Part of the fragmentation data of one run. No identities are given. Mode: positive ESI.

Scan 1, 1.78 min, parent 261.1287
113.061 11
114.062 7
125.094 9
143.104 8
151.078 9
198.123 15
217.038 10
219.005 9
261.131 100

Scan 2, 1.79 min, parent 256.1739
133.084 20
163.076 22
169.086 23
195.096 16
211.028 14
211.113 24
219.220 20
221.132 18
221.153 19
229.997 28
233.024 27
239.145 100
240.146 25
241.091 10
256.174 24

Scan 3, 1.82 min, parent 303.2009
83.020 18
105.070 24
111.085 15
113.063 21
114.062 12
123.044 15
132.097 16
143.116 33
143.149 21
148.114 13
158.055 21
158.092 19
175.119 13
176.122 24
182.160 20
185.087 11
187.143 16
201.072 16
204.136 13
207.011 22
226.143 21
241.110 18
261.178 11
267.091 12
267.185 15
287.158 14
301.150 11
303.203 100

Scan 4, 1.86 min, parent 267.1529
136.118 66
139.071 86
152.074 57
171.032 49
179.113 51
183.106 97
205.199 100
231.098 51
231.134 86
247.287 89
256.947 51
267.155 86

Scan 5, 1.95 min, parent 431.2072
101.070 12
111.079 72
111.102 12
124.009 12
129.062 18
130.051 18
147.076 34
173.051 11
183.043 29
185.022 23
201.053 14
210.135 11
219.067 13
221.083 13
239.131 11
250.082 13
257.149 100
258.155 25
275.158 58
276.164 13
277.168 12
294.127 22
310.107 23
329.113 31
330.107 12
371.115 11
373.100 13
415.112 28

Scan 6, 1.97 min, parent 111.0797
81.070 16
111.081 100

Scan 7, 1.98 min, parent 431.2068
111.080 13
129.088 9
130.049 23
185.000 9
185.023 9
187.970 9
201.053 19
203.027 19
219.065 15
227.038 9
227.069 9
240.131 19
245.050 9
251.110 9
257.150 100
258.155 29
268.099 9
269.111 11
270.103 9
275.155 27
276.159 23
279.129 10
287.103 13
294.118 10
329.117 15
373.098 23
374.061 10
415.116 9

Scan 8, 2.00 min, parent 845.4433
111.083 2
129.066 4
130.051 3
147.077 3
183.045 3
257.149 14
258.152 5
268.096 5
275.160 31
276.163 5
279.128 6
280.111 4
297.142 100
298.146 11
299.147 5
327.136 2
329.112 4
401.121 2
416.119 2
460.171 3
487.196 2
501.184 9
571.294 15
572.296 2
573.266 3
574.280 3
587.260 18
588.259 12

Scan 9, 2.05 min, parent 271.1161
97.063 20
120.087 15
129.054 22
158.095 14
169.066 15
179.099 14
184.064 14
184.085 13
186.131 4
187.045 16
197.026 11
211.083 16
212.068 14
226.079 13
228.110 11
252.029 22
253.184 13
255.079 13
267.022 13
271.118 100

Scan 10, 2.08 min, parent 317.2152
103.046 32
107.049 45
111.081 50
126.105 48
130.085 52
140.028 45
145.014 41
149.061 55
159.073 45
172.091 48
172.114 55
175.071 41
176.106 41
189.131 100
200.105 62
205.062 39
207.060 61
214.112 37
215.124 59
277.040 48
282.185 34
283.089 36
283.183 45
298.915 39
299.200 48
299.246 45
300.163 48
303.106 36

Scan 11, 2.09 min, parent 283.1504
111.081 14
113.061 26
132.064 31
165.107 5
167.068 25
209.042 27
216.980 14
224.131 17
247.099 27
257.043 16
259.053 18
265.109 29
267.153 11
281.162 20
283.149 100

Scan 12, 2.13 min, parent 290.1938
85.029 18
114.069 9
139.040 13
143.118 9
144.101 11
145.056 10
155.106 10
157.099 12
167.070 9
171.112 7
173.132 11
179.080 15
183.095 7
195.085 5
204.128 14
209.157 6
211.091 15
213.107 9
235.135 12
239.085 12
245.062 6
245.090 14
271.167 8
272.770 5
278.101 9
279.827 4
290.195 100

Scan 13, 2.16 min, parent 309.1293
103.038 9
114.054 16
117.087 26
140.047 13
153.124 12
193.082 17
197.090 10
219.920 4
231.007 17
231.101 18
264.089 18
287.063 15
287.144 18
289.142 16
293.152 6
300.135 23
309.129 100

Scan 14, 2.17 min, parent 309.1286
123.068 27
129.101 19
153.057 14
155.099 17
170.995 16
191.082 23
196.060 15
207.112 21
212.099 30
218.858 19
221.117 24
242.153 21
245.053 12
246.036 27
249.072 15
272.179 18
293.209 10
309.132 100

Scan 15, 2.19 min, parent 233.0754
155.067 13
155.107 16
162.020 23
168.037 39
183.063 18
187.989 15
191.021 14
199.145 16
209.074 9
209.953 14
217.108 12
220.076 26
233.075 100

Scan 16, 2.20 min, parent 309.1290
171.099 25
177.034 18
244.031 26
245.043 26
246.999 22
247.136 20
251.109 20
274.124 27
281.970 20
299.221 22
307.158 38
309.129 100

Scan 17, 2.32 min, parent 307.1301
99.043 19
107.069 22
111.081 15
113.097 18
116.018 18
117.014 21
151.100 13
161.104 13
162.021 81
167.034 13
167.070 15
167.104 23
169.058 14
179.048 100
180.038 24
214.056 14
214.092 15
214.858 13
228.056 21
228.089 18
232.074 13
239.058 17
263.115 15
276.152 17
282.115 21
288.141 15
290.101 25
307.130 78

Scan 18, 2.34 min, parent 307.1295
93.037 54
116.020 88
121.036 9
139.048 47
162.023 100
179.048 80
180.039 25
181.042 45
213.041 30
214.087 36
224.065 24
245.100 41
246.971 37
257.103 18
263.131 25
264.983 29
271.050 28
271.201 20
273.077 24
277.073 43
288.137 16
288.178 34
289.213 29
290.329 14
300.891 22
305.159 32
307.127 79

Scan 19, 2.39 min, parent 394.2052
93.048 18
110.072 20
112.076 20
152.905 15
156.079 100
159.098 24
173.059 24
193.043 17
207.092 16
207.990 25
212.143 18
218.988 18
220.103 23
222.108 21
228.029 24
231.070 18
249.099 17
258.135 16
261.097 25
267.100 17
267.149 24
299.256 21
327.134 20
339.121 19
352.190 20
378.089 15
379.128 25
382.026 25

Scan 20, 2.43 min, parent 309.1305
95.086 16
110.072 15
159.080 13
200.987 18
205.119 16
225.116 14
228.008 11
235.078 10
245.016 9
287.073 12
290.152 9
291.076 13
307.143 10
309.131 100

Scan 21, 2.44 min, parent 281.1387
113.097 46
120.080 42
121.084 38
139.049 63
147.083 60
149.126 62
151.073 40
188.981 38
191.004 38
205.085 38
215.071 58
221.076 56
221.118 60
222.999 42
236.090 46
238.132 40
246.073 63
247.130 35
255.016 69
259.021 27
265.131 50
265.155 48
277.042 52
281.139 100

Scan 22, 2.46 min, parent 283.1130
85.028 13
98.974 9
123.044 14
135.112 11
145.102 11
179.070 11
180.108 10
195.130 11
208.047 9
209.068 3
225.071 11
243.009 12
249.148 9
257.240 11
265.099 14
265.142 23
266.135 7
267.117 15
271.109 13
281.147 14
283.114 100

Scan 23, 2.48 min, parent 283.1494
85.063 5
99.045 6
111.083 7
122.103 7
137.161 4
144.106 5
150.064 5
161.094 6
161.114 5
163.148 6
165.084 8
175.997 7
188.120 7
196.180 5
200.119 7
205.122 7
207.066 7
209.080 7
210.083 5
211.094 7
219.138 5
240.124 5
249.151 8
265.137 5
266.102 5
266.141 5
277.086 8
283.152 100

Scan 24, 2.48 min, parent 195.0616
120.079 19
121.066 14
149.024 8
154.121 5
157.035 13
159.971 9
177.005 9
195.062 100

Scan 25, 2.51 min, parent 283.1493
84.096 15
105.037 11
118.077 12
147.112 11
161.089 11
173.095 12
174.090 7
175.045 18
175.098 12
179.073 13
199.049 13
201.111 9
205.130 13
207.097 15
214.088 12
223.103 4
228.131 11
231.164 10
239.076 14
245.989 7
246.058 6
248.752 8
261.059 6
265.143 51
266.138 10
281.130 20
283.152 100

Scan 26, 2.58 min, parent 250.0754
87.044 20
95.088 19
107.046 26
108.051 31
109.063 18
115.041 27
116.034 18
133.050 16
133.966 15
134.998 19
159.106 27
176.040 27
185.087 18
193.070 28
194.047 26
197.046 10
202.068 27
205.057 14
206.116 21
207.063 30
213.111 22
217.136 34
223.059 21
237.027 21
241.076 16
250.077 100

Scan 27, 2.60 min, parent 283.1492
105.029 10
114.056 22
139.045 21
142.093 20
143.085 23
158.090 8
158.107 19
175.119 12
179.115 13
183.101 19
199.007 18
200.040 18
201.027 21
203.113 23
225.107 12
247.237 21
264.047 20
265.067 14
265.136 29
267.133 20
283.151 100

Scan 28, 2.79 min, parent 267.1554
111.078 21
115.049 17
121.086 19
123.084 17
125.067 21
141.093 18
149.095 23
150.098 12
205.116 17
206.044 10
208.967 12
209.108 14
215.141 14
221.041 18
237.064 21
245.140 14
249.103 17
249.154 9
250.135 12
263.054 17
267.155 100

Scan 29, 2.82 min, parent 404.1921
85.048 12
101.072 23
111.080 54
112.086 35
124.012 14
129.065 100
130.051 13
147.068 12
185.021 12
215.048 12
220.087 27
228.084 19
234.097 13
240.135 16
251.108 14
252.101 13
252.112 18
257.148 90
258.150 19
258.193 13
268.120 14
269.115 31
270.118 13
287.128 43
337.143 16
367.176 14
380.199 14
397.181 14

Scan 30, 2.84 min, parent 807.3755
166.055 9
228.099 12
240.127 10
251.105 19
257.149 12
269.118 27
287.132 31
295.098 13
337.139 16
354.172 12
379.185 10
397.170 21
423.157 17
423.678 11
428.215 9
429.206 9
441.123 9
446.236 25
463.255 29
507.247 13
508.254 11
533.232 14
549.214 9
551.235 100
552.240 45
553.247 20
567.210 14
698.344 9

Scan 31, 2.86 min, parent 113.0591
113.060 100

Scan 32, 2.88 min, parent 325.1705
83.049 6
109.067 5
114.088 5
139.045 5
154.121 4
165.063 4
177.098 7
180.106 5
181.047 11
185.135 5
189.082 5
197.090 10
201.100 8
221.095 7
223.109 5
232.074 8
239.110 5
251.050 6
265.138 5
291.198 4
293.056 4
305.183 4
306.168 4
307.078 4
307.117 7
307.232 4
323.152 10
325.172 100

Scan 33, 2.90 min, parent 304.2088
85.029 5
103.039 2
111.081 16
112.084 4
113.060 5
114.065 3
125.101 2
128.111 2
129.061 2
144.094 2
145.049 8
157.096 9
158.081 12
159.086 3
175.111 3
176.114 2
201.086 4
211.134 2
227.126 2
228.165 3
239.140 3
246.134 3
268.157 3
285.180 23
285.278 2
286.183 3
302.200 3
304.211 100

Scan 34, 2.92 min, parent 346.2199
81.040 2
85.029 6
99.079 2
121.101 3
127.071 3
131.048 2
144.096 3
147.078 3
155.045 2
167.108 4
173.043 2
175.085 4
177.080 3
186.012 3
207.103 3
209.085 3
221.118 5
232.117 10
233.123 4
235.111 3
256.066 3
269.137 12
293.179 2
299.094 3
309.116 3
329.244 2
344.071 4
346.222 100

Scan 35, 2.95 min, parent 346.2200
99.076 16
100.088 11
120.082 11
123.938 10
162.025 15
167.107 17
168.107 9
180.050 14
181.083 9
189.041 11
197.149 14
199.033 12
200.167 9
220.097 8
232.110 13
232.120 11
232.129 15
234.196 14
248.130 13
253.080 9
264.066 10
269.142 20
293.209 9
311.161 10
311.217 11
313.160 8
329.219 13
346.224 100

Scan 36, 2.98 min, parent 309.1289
85.063 32
94.077 38
95.047 34
109.067 33
125.043 29
126.107 28
139.049 100
144.051 34
152.061 26
161.094 32
163.064 27
163.114 29
171.110 28
181.112 29
209.131 26
211.135 27
216.138 32
245.153 29
248.152 28
251.072 47
257.157 42
262.115 29
263.086 32
275.193 39
279.152 27
283.022 31
289.142 43
307.157 30

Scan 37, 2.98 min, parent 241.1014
86.102 16
125.098 53
137.098 55
159.053 71
195.013 100
204.105 50
224.101 55

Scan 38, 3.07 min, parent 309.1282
81.034 26
84.960 25
99.082 22
130.042 24
133.105 24
151.110 31
167.073 22
177.979 32
190.066 22
193.087 30
194.099 23
197.079 27
198.073 24
203.039 26
223.031 24
225.008 24
228.068 25
235.076 26
242.025 25
249.213 25
263.107 53
290.145 25
290.169 28
291.061 23
291.100 59
296.098 25
307.154 40
309.132 100

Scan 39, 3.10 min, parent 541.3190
97.104 12
125.095 23
129.045 10
129.065 41
130.048 11
142.121 11
145.059 9
147.076 15
173.056 12
177.092 15
205.119 11
226.144 10
251.024 11
252.123 10
253.159 10
254.142 12
270.106 10
271.105 9
271.165 100
271.315 10
272.169 33
281.148 9
293.151 15
313.145 9
321.167 10
345.165 12
360.736 14
389.123 9

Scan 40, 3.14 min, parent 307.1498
85.028 10
109.096 9
113.061 11
114.060 8
137.058 8
145.050 9
156.083 14
159.085 12
177.008 7
193.085 8
205.259 13
221.044 6
227.161 7
231.080 8
234.154 8
239.039 11
241.073 7
244.972 14
253.191 8
260.123 11
270.156 6
271.043 8
288.120 8
289.162 6
291.154 7
305.131 9
307.150 100

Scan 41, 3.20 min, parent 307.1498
113.059 28
114.064 23
119.083 34
121.039 56
129.065 33
141.098 18
163.130 19
165.089 24
169.038 22
171.024 18
179.113 28
182.046 28
200.119 18
224.122 26
229.119 28
237.088 21
245.128 19
247.140 25
262.096 21
267.101 30
268.189 17
273.186 23
289.044 19
291.098 19
291.136 100
291.219 30
305.134 21
307.150 67

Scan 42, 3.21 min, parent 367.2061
141.096 45
169.102 68
189.085 36
192.071 23
208.067 27
209.086 23
209.126 48
217.050 59
223.130 23
234.117 63
237.128 43
239.129 38
249.110 36
249.148 50
270.077 52
282.162 55
296.023 32
296.092 36
309.138 25
311.021 34
311.843 43
316.134 39
327.329 34
331.166 34
333.206 43
349.197 100
365.158 55
365.193 91

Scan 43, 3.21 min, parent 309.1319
99.081 20
113.086 13
121.031 15
183.101 14
189.053 15
204.088 16
209.117 11
211.054 20
233.070 13
243.059 13
247.151 15
256.032 11
263.087 15
273.130 12
276.163 12
277.097 10
289.125 12
291.038 14
291.100 14
291.132 100
291.178 15
292.138 17
293.174 13
293.961 13
295.270 9
307.151 30
307.176 15
309.136 82

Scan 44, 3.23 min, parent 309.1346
75.914 27
95.092 15
104.996 22
111.041 26
113.093 17
131.084 17
153.085 18
183.101 22
184.174 24
187.130 15
191.109 21
191.150 17
197.110 17
203.142 20
206.158 25
223.130 22
245.227 16
247.159 16
249.110 16
263.141 20
273.128 43
290.084 23
291.042 24
291.132 92
292.135 29
293.172 31
293.206 15
309.134 100

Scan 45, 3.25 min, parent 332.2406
85.019 7
85.032 6
103.039 5
118.090 7
135.119 5
136.116 6
137.093 5
144.101 6
149.061 5
151.039 6
153.006 6
153.126 12
158.047 5
171.137 9
183.098 4
192.966 5
195.091 6
201.131 6
207.106 5
227.137 5
237.082 5
255.151 11
265.168 5
273.162 5
279.159 7
291.156 6
292.130 6
332.243 100

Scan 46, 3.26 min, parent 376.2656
85.026 15
95.078 6
97.104 5
137.131 5
142.095 5
145.051 16
155.145 6
156.071 6
173.135 5
204.122 6
205.130 5
211.097 4
215.155 6
219.094 4
220.109 4
241.088 5
245.143 4
265.174 4
269.028 4
272.222 5
281.192 5
309.176 5
341.145 4
343.200 5
345.095 4
359.157 6
374.142 5
376.269 100

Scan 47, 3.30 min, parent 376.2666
85.028 8
93.071 4
95.084 4
127.111 9
129.117 4
133.094 5
135.114 6
136.102 4
136.118 5
144.101 12
145.050 9
149.134 6
153.125 5
155.146 4
165.086 4
167.144 4
169.112 4
171.136 11
183.055 5
204.128 4
254.167 4
297.168 10
303.092 4
324.025 4
367.119 4
369.121 4
374.253 100
376.265 47

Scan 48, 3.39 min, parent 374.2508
86.036 12
99.083 24
127.109 14
144.103 23
149.068 10
153.121 9
160.119 16
171.135 14
176.119 26
178.093 11
197.037 16
211.103 14
211.155 10
221.079 11
236.111 13
238.101 15
255.041 11
273.055 9
275.074 14
279.202 10
302.184 10
312.166 11
312.930 14
330.126 9
357.185 14
358.161 11
372.249 19
374.253 100

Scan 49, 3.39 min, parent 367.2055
95.090 13
123.042 21
125.060 12
141.057 13
143.096 22
189.066 15
205.136 12
220.062 13
233.111 11
234.074 13
234.126 16
251.126 69
258.071 12
284.098 11
287.188 11
291.156 16
292.167 12
293.135 25
294.145 19
295.129 11
304.150 11
309.164 23
330.235 13
331.198 24
349.195 13
365.072 11
365.191 22
367.207 100

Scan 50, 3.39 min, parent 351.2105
125.096 9
129.067 13
190.119 10
194.166 10
202.107 13
211.140 9
228.089 12
235.084 11
250.844 6
264.131 10
270.057 14
275.130 10
283.082 10
287.181 12
293.111 9
293.168 7
293.267 10
306.980 5
314.189 11
315.157 7
316.155 6
331.192 10
335.237 6
341.030 16
349.177 10
349.202 13
349.277 9
351.214 100

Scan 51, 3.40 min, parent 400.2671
85.030 22
93.071 25
99.045 25
111.079 25
119.083 23
147.076 20
167.080 25
169.128 21
173.080 22
181.082 29
233.076 21
235.084 25
248.139 21
265.148 18
268.143 19
272.060 21
327.061 25
331.137 21
336.116 35
339.120 21
341.151 23
346.139 20
358.304 20
367.214 18
371.044 21
381.114 21
388.130 27
400.266 100

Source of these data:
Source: Homo sapiens
Acquired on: maXis
Study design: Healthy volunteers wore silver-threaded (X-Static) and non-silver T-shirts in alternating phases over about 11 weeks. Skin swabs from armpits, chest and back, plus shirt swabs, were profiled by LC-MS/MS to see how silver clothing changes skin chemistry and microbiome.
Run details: clinical group: healthy; material: skin swab, armpit; time: Week 3; method: reverse phase C18, positive ESI, Maxis Impact II
Project: Lululemon clothes study
Repository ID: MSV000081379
